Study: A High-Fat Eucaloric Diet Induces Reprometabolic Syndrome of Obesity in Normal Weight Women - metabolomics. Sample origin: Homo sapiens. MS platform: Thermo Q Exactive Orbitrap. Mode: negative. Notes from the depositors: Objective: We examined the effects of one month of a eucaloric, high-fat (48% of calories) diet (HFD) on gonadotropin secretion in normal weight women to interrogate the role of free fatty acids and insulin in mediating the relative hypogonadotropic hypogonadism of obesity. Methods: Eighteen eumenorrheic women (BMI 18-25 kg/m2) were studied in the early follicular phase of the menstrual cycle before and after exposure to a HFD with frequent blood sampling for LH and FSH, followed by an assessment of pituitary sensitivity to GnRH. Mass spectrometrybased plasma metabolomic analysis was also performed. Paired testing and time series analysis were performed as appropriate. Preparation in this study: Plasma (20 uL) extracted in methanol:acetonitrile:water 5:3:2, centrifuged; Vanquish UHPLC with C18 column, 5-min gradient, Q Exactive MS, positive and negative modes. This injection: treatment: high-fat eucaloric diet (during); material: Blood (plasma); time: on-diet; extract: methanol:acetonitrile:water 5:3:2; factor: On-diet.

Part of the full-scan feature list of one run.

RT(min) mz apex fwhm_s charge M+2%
1.67 420.933 1.3e5 3 - -
1.67 264.971 1.1e5 3 - -
1.67 488.920 8.9e4 3 - -
1.67 126.996 8.1e4 2 - -
1.67 434.949 7.7e4 4 - -
1.67 234.981 5.8e4 4 - -
1.67 392.940 3.9e4 4 - -
1.67 460.926 3.6e4 3 - -
1.67 512.902 2.8e4 2 - -
1.67 586.898 2.7e4 2 - -
1.67 504.934 2.2e4 2 - -
1.67 330.943 2.2e4 3 - -
1.67 322.956 3.3e5 4 1 -
1.67 308.940 2.7e5 3 1 12
1.67 210.962 2.7e5 4 - -
1.67 278.950 2.6e5 4 - -
1.67 180.972 2.0e5 5 - -
1.67 376.928 1.7e5 4 - -
1.67 122.035 1.5e5 2 - -
1.67 406.917 1.3e5 3 - -
1.67 362.948 9.4e4 3 - -
1.67 346.938 8.5e4 4 - -
1.67 196.983 8.2e4 4 - -
1.67 352.946 8.2e4 3 - -
1.67 474.905 7.1e4 3 - -
1.67 444.915 5.7e4 4 - -
1.67 294.961 5.3e4 4 - -
1.67 460.889 5.2e4 3 - -
1.67 430.936 5.0e4 3 - -
1.67 446.910 4.7e4 3 - -
1.67 542.892 4.5e4 3 - -
1.67 332.922 4.4e4 3 - -
1.67 504.895 3.8e4 2 - -
1.67 430.899 3.6e4 2 - -
1.67 112.980 3.4e4 6 - -
1.67 558.866 3.2e4 2 - -
1.67 572.882 3.1e4 2 - -
1.67 112.988 3.1e4 4 - -
1.67 414.905 2.9e4 2 - -
1.67 346.917 2.8e4 2 - -
1.67 262.956 2.8e4 3 - -
1.67 482.892 2.8e4 2 - -
1.67 498.866 2.7e4 2 - -
1.67 422.931 2.7e4 2 - -
1.67 143.969 2.6e4 4 - -
1.67 112.981 2.5e4 4 - -
1.67 158.006 2.1e4 3 - -
1.67 596.843 2.1e4 2 - -
1.67 414.925 2.1e4 3 - -
1.67 490.918 2.0e4 2 - -
1.67 512.881 1.9e4 2 - -
1.67 142.025 1.8e4 4 - -
1.67 342.948 1.8e4 3 - -
1.68 294.924 1.7e5 3 - -
1.68 240.952 1.3e5 3 - -
1.68 264.935 1.3e5 4 - -
1.68 254.968 1.2e5 3 - -
1.68 76.987 1.1e5 10 - -
1.68 338.930 1.0e5 3 - -
1.68 392.902 1.0e5 2 - -
1.68 250.955 9.1e4 4 - -
1.68 348.933 8.9e4 3 - -
1.68 158.969 8.1e4 4 - -
1.68 280.945 7.4e4 3 - -
1.68 364.907 7.1e4 2 - -
1.68 378.923 5.7e4 2 - -
1.68 318.943 4.7e4 4 - -
1.68 416.920 4.2e4 3 - -
1.68 432.894 3.8e4 2 - -
1.68 422.892 3.5e4 2 - -
1.68 402.904 3.4e4 3 - -
1.68 462.884 3.3e4 2 - -
1.68 490.879 3.3e4 2 - -
1.68 408.915 3.2e4 2 - -
1.68 528.876 3.0e4 2 - -
1.68 394.898 2.8e4 2 - -
1.68 436.907 2.8e4 2 - -
1.68 316.927 2.7e4 4 - -
1.68 484.850 2.5e4 2 - -
1.68 476.900 2.5e4 2 - -
1.68 358.923 2.0e4 2 - -
1.68 118.013 2.0e4 3 - -
1.69 196.946 1.5e5 4 - -
1.69 114.979 1.4e5 5 - -
1.69 226.936 9.3e4 3 - -
1.69 324.914 9.2e4 3 - -
1.69 362.912 8.7e4 3 - -
1.69 182.967 8.3e4 4 - -
1.69 266.929 8.3e4 3 - -
1.69 310.898 8.1e4 3 - -
1.69 334.917 7.6e4 4 - -
1.69 378.886 7.3e4 2 - -
1.69 348.896 5.1e4 3 - -
1.69 76.003 3.4e4 15 - -
1.69 448.868 2.8e4 2 - -
1.69 400.889 2.6e4 3 - -
1.69 446.874 2.6e4 2 - -
1.69 296.920 2.6e4 3 - -
1.69 380.882 2.5e4 2 - -
1.69 408.877 2.5e4 2 - -
1.69 568.812 1.8e4 2 - -
1.69 192.957 1.4e5 6 - -
1.69 280.909 1.2e5 3 - -
1.69 218.963 1.1e5 3 - -
1.69 350.891 7.5e4 2 - -
1.69 336.875 7.2e4 3 - -
1.69 264.914 5.9e4 4 - -
1.69 296.883 5.2e4 2 - -
1.69 332.901 5.0e4 4 - -
1.69 364.870 4.3e4 3 - -
1.69 348.875 3.9e4 3 - -
1.69 418.879 3.7e4 2 - -
1.69 404.863 3.3e4 2 - -
1.69 416.863 3.2e4 2 - -
1.69 282.904 3.1e4 2 - -
1.69 434.852 3.0e4 2 - -
1.69 470.834 2.8e4 2 - -
1.69 394.860 2.7e4 2 - -
1.69 344.907 2.6e4 3 - -
1.69 352.849 2.6e4 2 - -
1.69 500.824 2.4e4 2 - -
1.69 486.809 2.3e4 2 - -
1.69 280.888 2.2e4 2 - -
1.70 144.953 1.6e5 4 - -
1.70 252.914 9.5e4 4 - -
1.70 318.885 8.2e4 4 - -
1.70 212.921 7.1e4 3 - -
1.70 320.901 6.5e4 4 - -
1.70 229.060 6.2e4 4 - -
1.70 334.860 6.0e4 3 - -
1.70 248.940 5.3e4 8 - -
1.70 183.138 4.8e4 2 - -
1.70 266.872 4.7e4 3 - -
1.70 268.888 4.5e4 2 - -
1.70 402.847 3.7e4 3 - -
1.70 386.873 3.4e4 3 - -
1.70 304.928 3.3e4 5 - -
1.70 243.075 2.8e4 5 - -
1.70 418.821 2.4e4 2 - -
1.70 131.045 2.2e4 5 - -
1.70 388.889 2.1e4 2 - -
1.71 100.963 2.4e5 6 - -
1.71 250.898 1.4e5 4 - -
1.71 168.951 9.2e4 7 - -
1.71 100.998 9.1e4 2 - -
1.71 119.041 8.8e4 2 - -
1.71 277.049 8.6e4 2 - -
1.71 236.939 8.2e4 5 - -
1.71 195.102 7.9e4 2 - -
1.71 261.075 7.8e4 2 - -
1.71 216.898 5.4e4 4 - -
1.71 211.097 4.8e4 4 - -
1.71 73.039 4.7e4 20 - -
1.71 200.889 3.9e4 4 - -
1.71 345.036 3.6e4 2 - -
1.71 262.904 3.6e4 3 - -
1.71 307.080 3.3e4 2 - -
1.71 184.925 3.1e4 3 - -
1.71 276.919 2.5e4 2 - -
1.71 330.891 2.5e4 2 - -
1.71 306.865 2.4e4 2 - -
1.71 252.896 2.2e4 2 - -
1.71 340.880 2.1e4 2 - -
1.71 179.941 2.1e4 2 - -
1.71 106.013 1.7e4 3 - -
1.71 298.901 1.6e4 2 - -
1.71 178.941 3.8e5 7 - -
1.71 229.144 2.2e5 2 1 -
1.71 261.135 6.3e4 2 - -
1.71 284.886 3.9e4 3 - -
1.71 160.949 3.8e4 5 - -
1.71 180.939 3.5e4 3 - -
1.71 271.082 2.8e4 2 - -
1.71 130.086 2.8e4 2 - -
1.72 188.071 3.1e5 2 - -
1.72 159.102 1.2e5 2 - -
1.72 97.003 3.0e4 5 - -
1.72 182.009 2.2e4 2 - -
1.73 171.102 3.9e5 4 - -
1.73 149.060 2.1e5 2 - -
1.73 256.920 1.1e5 7 - -
1.73 246.075 6.5e4 2 - -
1.73 116.958 6.1e4 6 - -
1.73 134.046 5.2e4 8 - -
1.73 270.935 5.0e4 8 - -
1.73 290.891 3.7e4 4 - -
1.73 112.003 2.6e4 7 - -
1.73 93.027 2.3e4 2 - -
1.73 238.077 3.8e5 2 - -
1.73 234.924 1.8e5 7 - -
1.73 101.034 1.2e5 26 - -
1.73 178.066 9.6e4 2 - -
1.73 245.140 9.3e4 2 - -
1.73 169.086 9.0e4 2 - -
1.73 235.974 7.6e4 8 - -
1.73 302.912 5.3e4 6 - -
1.73 222.903 5.2e4 5 - -
1.73 443.157 5.2e4 2 - -
1.73 257.066 5.1e4 7 - -
1.73 168.041 3.5e4 6 - -
1.73 170.056 3.1e4 6 - -
1.73 124.014 2.6e4 7 - -
1.73 294.875 2.5e4 3 - -
1.73 324.906 2.3e4 2 - -
1.74 221.082 4.5e5 2 - -
1.74 287.044 2.1e5 2 - -
1.74 241.039 1.5e5 2 - -
1.74 127.112 1.1e5 2 - -
1.74 309.026 7.6e4 2 - -
1.74 315.182 7.6e4 2 - -
1.74 301.060 7.0e4 2 - -
1.74 293.052 6.8e4 2 - -
1.74 150.030 6.6e4 7 - -
1.74 310.658 5.2e4 2 - -
1.74 164.071 4.6e4 3 - -
1.74 219.077 3.7e4 2 - -
1.74 215.129 3.3e4 6 - -
1.74 153.030 2.9e4 6 - -
1.75 173.118 4.6e5 2 - -
1.75 271.070 3.7e5 2 - -
1.75 225.064 2.7e5 2 - -
1.75 243.160 1.8e5 3 - -
1.75 299.071 1.5e5 2 - -
1.75 262.621 7.9e4 2 - -
1.75 155.045 7.0e4 8 - -
1.75 116.049 5.5e4 2 - -
1.75 120.019 4.9e4 8 - -
1.75 84.019 4.4e4 6 - -
1.75 149.035 3.3e4 6 - -
1.75 167.057 2.9e4 3 - -
1.75 145.097 4.6e5 10 1 -
1.75 122.035 4.3e5 6 - -
1.75 95.024 3.8e5 8 - -
1.75 311.666 3.8e5 1 - -
1.75 148.051 3.3e5 5 - -
1.75 107.024 3.3e5 6 - -
1.75 125.034 2.9e5 8 - -
1.75 228.160 2.7e5 1 - -
1.75 121.039 2.3e5 5 - -
1.75 111.019 1.9e5 12 - -
1.75 108.019 1.9e5 8 - -
1.75 140.045 1.7e5 7 - -
1.75 200.923 1.5e5 6 - -
1.75 539.251 1.3e5 2 - -
1.75 175.062 1.3e5 5 - -
1.75 98.035 1.3e5 5 - -
1.75 152.046 1.2e5 6 - -
1.75 116.024 1.2e5 5 - -
1.75 164.046 1.2e5 5 - -
1.75 149.046 1.2e5 4 - -
1.75 154.061 1.2e5 8 - -
1.75 185.074 1.1e5 2 - -
1.75 129.029 1.0e5 21 - -
1.75 166.061 1.0e5 5 - -
1.75 112.039 9.9e4 12 - -
1.75 104.024 9.2e4 4 - -
1.75 135.055 9.1e4 7 - -
1.75 385.170 9.1e4 1 - -
1.75 133.040 9.1e4 4 - -
1.75 110.023 8.6e4 7 - -
1.75 189.078 8.1e4 7 - -
1.75 146.035 8.1e4 4 - -
1.75 138.030 8.1e4 7 - -
1.75 227.129 7.9e4 3 - -
1.75 239.129 7.9e4 2 - -
1.75 94.028 7.4e4 6 - -
1.75 183.102 7.3e4 4 - -
1.75 65.997 6.7e4 8 - -
1.75 67.029 6.5e4 6 - -
1.75 135.019 6.0e4 7 - -
1.75 135.030 5.7e4 5 - -
1.75 205.073 5.4e4 7 - -
1.75 166.936 5.1e4 7 - -
1.75 202.073 5.0e4 7 - -
1.75 85.039 5.0e4 5 - -
1.75 243.909 4.9e4 4 - -
1.75 225.113 4.8e4 2 - -
1.75 214.939 4.6e4 6 - -
1.75 79.029 4.3e4 6 - -
1.75 216.918 4.3e4 5 - -
1.75 94.040 4.2e4 3 - -
1.75 182.056 4.1e4 6 - -
1.75 190.073 3.9e4 5 - -
1.75 176.046 3.9e4 4 - -
1.75 236.971 3.8e4 4 - -
1.75 257.925 3.8e4 5 - -
1.75 246.929 3.5e4 5 - -
1.75 126.018 3.5e4 6 - -
1.75 90.008 3.4e4 5 - -
1.75 177.041 3.0e4 3 - -
1.75 194.057 2.8e4 6 - -
1.75 89.013 2.8e4 3 - -
1.75 181.072 2.8e4 2 - -
1.75 162.030 2.6e4 3 - -
1.75 132.019 2.6e4 3 - -
1.75 214.073 2.4e4 2 - -
1.76 136.051 4.5e5 6 1 -
1.76 213.022 4.4e5 1 - -
1.76 279.615 3.1e5 1 - -
1.76 331.177 3.0e5 1 - -
1.76 241.145 2.2e5 3 - -
1.76 171.048 2.2e5 4 1 24
1.76 163.062 2.1e5 6 - -
1.76 159.113 2.1e5 7 - -
1.76 131.081 1.9e5 7 - -
1.76 383.154 1.7e5 1 - -
1.76 141.127 1.3e5 1 - -
1.76 179.057 1.1e5 3 - -
1.76 119.024 1.1e5 5 - -
1.76 139.050 1.1e5 6 - -
1.76 210.913 1.1e5 7 - -
1.76 206.929 1.0e5 7 - -
1.76 150.946 9.3e4 7 - -
1.76 234.976 9.0e4 6 - -
1.76 177.078 8.4e4 7 - -
1.76 255.160 8.1e4 4 - -
1.76 201.113 7.6e4 2 - -
1.76 160.051 7.4e4 4 - -
1.76 157.061 7.3e4 10 - -
1.76 151.050 7.2e4 7 - -
1.76 137.046 6.9e4 4 - -
1.76 126.030 6.7e4 7 - -
1.76 174.107 6.5e4 5 - -
1.76 141.029 5.9e4 11 - -
1.76 194.876 5.1e4 5 - -
1.76 151.062 5.1e4 4 - -
1.76 191.057 4.6e4 4 - -
1.76 206.944 4.5e4 2 - -
1.76 249.080 4.3e4 1 - -
1.76 178.933 4.2e4 5 - -
1.76 124.039 4.0e4 6 - -
1.76 343.213 4.0e4 2 - -
1.76 192.077 3.8e4 4 - -
1.76 172.105 3.8e4 3 - -
1.76 174.066 3.7e4 6 - -
1.76 142.040 3.7e4 5 - -
1.76 156.077 3.5e4 4 - -
1.76 278.902 3.4e4 5 - -
1.76 139.061 3.3e4 4 - -
1.76 155.107 3.3e4 2 - -
1.76 201.078 3.2e4 4 - -
1.76 283.155 3.2e4 3 - -
1.76 142.061 3.1e4 3 - -
1.76 94.003 2.9e4 6 - -
1.76 115.029 2.6e4 2 - -
1.76 267.124 1.8e5 1 - -
1.76 261.153 1.2e5 2 - -
1.76 237.062 8.0e4 3 - -
1.76 169.061 7.4e4 9 - -
1.76 313.120 7.2e4 2 - -
1.76 123.979 5.4e4 9 - -
1.76 221.958 4.8e4 8 - -
1.76 180.077 4.0e4 7 - -
1.76 197.118 4.0e4 4 - -
1.76 169.123 3.9e4 3 - -
1.76 117.045 3.9e4 3 - -
1.76 274.917 3.8e4 5 - -
1.76 84.021 3.0e4 7 - -
1.76 160.938 2.7e4 3 - -
1.77 229.054 1.6e5 1 - -
1.77 174.954 1.4e5 7 - -
1.77 413.201 9.2e4 1 - -
1.77 211.134 7.0e4 4 - -
1.77 152.938 6.5e4 6 - -
1.77 195.085 6.0e4 5 - -
1.77 415.217 4.4e4 1 - -
1.77 253.145 3.8e4 4 - -
1.77 258.943 3.2e4 3 - -
1.78 298.943 2.4e5 1 - -
1.78 240.161 8.8e4 3 - -
1.78 251.096 6.4e4 2 - -
1.78 164.964 6.2e4 7 - -
1.78 319.195 6.1e4 1 - -
1.78 183.138 5.5e4 3 - -
1.78 98.043 4.9e4 11 - -
1.78 153.066 3.7e4 6 - -
1.78 165.091 4.6e5 2 1 -
1.78 176.983 4.2e5 9 - -
1.78 186.055 3.0e5 1 - -
1.78 87.007 2.6e5 20 - -
1.78 154.946 2.5e5 8 - -
1.78 141.091 2.2e5 4 - -
1.78 241.092 1.4e5 7 - -
1.78 275.169 1.4e5 2 - -
1.78 246.905 1.4e5 1 - -
1.78 244.908 1.4e5 1 - -
1.78 142.065 1.3e5 1 - -
1.78 190.954 1.2e5 6 - -
1.78 156.954 1.2e5 5 - -
1.78 245.130 1.2e5 1 - -
1.78 283.192 1.2e5 2 - -
1.78 464.302 1.1e5 2 - -
1.78 156.998 7.7e4 16 - -
1.78 257.176 7.5e4 5 - -
1.78 204.913 7.3e4 6 - -
1.78 222.872 6.9e4 7 - -
1.78 253.057 6.7e4 4 - -
1.78 116.961 6.2e4 7 - -
1.78 200.104 5.7e4 2 - -
1.78 188.939 5.2e4 4 - -
